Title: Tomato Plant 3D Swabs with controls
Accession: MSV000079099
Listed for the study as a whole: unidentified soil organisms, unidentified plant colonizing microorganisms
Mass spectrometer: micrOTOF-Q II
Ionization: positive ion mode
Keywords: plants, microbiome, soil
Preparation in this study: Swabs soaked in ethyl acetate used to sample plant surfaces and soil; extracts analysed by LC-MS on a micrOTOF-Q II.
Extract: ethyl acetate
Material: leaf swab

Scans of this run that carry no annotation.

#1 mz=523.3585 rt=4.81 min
```text
211.097 / 0.02
265.093 / 0.01
268.122 / 0.01
313.161 / 0.01
313.270 / 0.02
335.255 / 0.01
481.247 / 0.13
482.247 / 0.04
483.263 / 0.01
519.266 / 0.02
520.132 / 0.01
520.258 / 0.07
521.348 / 0.09
523.357 / 1.00
```

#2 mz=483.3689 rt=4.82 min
```text
109.902 / 0.04
125.093 / 0.06
154.099 / 0.03
171.111 / 0.03
224.191 / 0.04
425.188 / 0.11
426.182 / 0.05
467.419 / 0.03
481.246 / 1.00
483.374 / 0.92
```

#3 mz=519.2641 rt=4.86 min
```text
276.919 / 0.06
300.162 / 0.06
307.108 / 0.07
317.182 / 0.05
337.087 / 0.05
349.247 / 0.05
351.140 / 0.06
363.172 / 0.11
392.258 / 0.06
481.259 / 0.05
515.369 / 0.05
516.373 / 0.22
517.350 / 0.11
519.257 / 1.00
```

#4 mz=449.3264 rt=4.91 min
```text
150.980 / 0.05
263.194 / 0.04
316.191 / 0.03
337.183 / 0.04
447.303 / 0.15
449.322 / 1.00
```

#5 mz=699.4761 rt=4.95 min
```text
297.132 / 0.03
337.105 / 0.03
371.187 / 0.03
377.252 / 0.04
385.228 / 0.05
567.349 / 0.03
598.221 / 0.03
677.283 / 0.03
696.087 / 0.09
696.450 / 0.09
696.767 / 0.07
697.466 / 0.15
697.930 / 0.05
699.477 / 1.00
```

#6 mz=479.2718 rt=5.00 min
```text
223.125 / 0.11
251.045 / 0.07
308.121 / 0.06
309.107 / 0.07
437.294 / 0.06
449.336 / 0.04
475.328 / 0.06
476.338 / 0.16
477.341 / 0.18
479.271 / 1.00
```

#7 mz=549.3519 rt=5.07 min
```text
161.060 / 0.03
179.074 / 0.03
207.068 / 0.10
225.077 / 0.21
226.080 / 0.03
377.197 / 0.09
433.259 / 0.09
437.215 / 0.10
438.212 / 0.04
489.317 / 0.34
490.324 / 0.09
491.326 / 0.03
547.389 / 0.05
549.344 / 1.00
```

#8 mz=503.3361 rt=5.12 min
```text
151.115 / 0.22
223.133 / 1.00
249.116 / 0.24
349.271 / 0.17
391.229 / 0.29
393.241 / 0.25
447.342 / 0.25
459.317 / 0.21
463.338 / 0.27
465.330 / 0.16
500.370 / 0.34
501.354 / 0.71
503.343 / 0.81
```

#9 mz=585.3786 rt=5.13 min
```text
150.126 / 0.05
219.175 / 0.18
220.183 / 0.07
254.123 / 0.03
279.181 / 0.02
309.200 / 0.03
401.190 / 0.03
403.199 / 0.02
415.179 / 0.02
497.362 / 0.02
582.383 / 0.02
583.359 / 0.47
585.378 / 1.00
```

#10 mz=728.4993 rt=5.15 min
```text
257.222 / 0.01
429.259 / 0.02
463.278 / 0.01
513.834 / 0.02
558.640 / 0.02
610.379 / 0.02
670.427 / 0.04
671.448 / 0.03
685.427 / 0.06
686.435 / 0.04
724.957 / 0.02
725.511 / 0.04
726.477 / 0.03
728.493 / 1.00
```

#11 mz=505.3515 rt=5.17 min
```text
249.115 / 0.02
251.121 / 0.02
262.204 / 0.01
281.094 / 0.02
363.245 / 0.01
391.194 / 0.02
393.218 / 0.01
461.307 / 0.01
489.345 / 0.01
502.350 / 0.03
503.341 / 0.12
505.347 / 1.00
```

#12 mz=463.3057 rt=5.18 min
```text
351.188 / 0.14
353.201 / 0.06
423.322 / 0.29
424.325 / 0.18
459.331 / 0.04
460.317 / 0.08
461.334 / 0.06
463.304 / 1.00
```
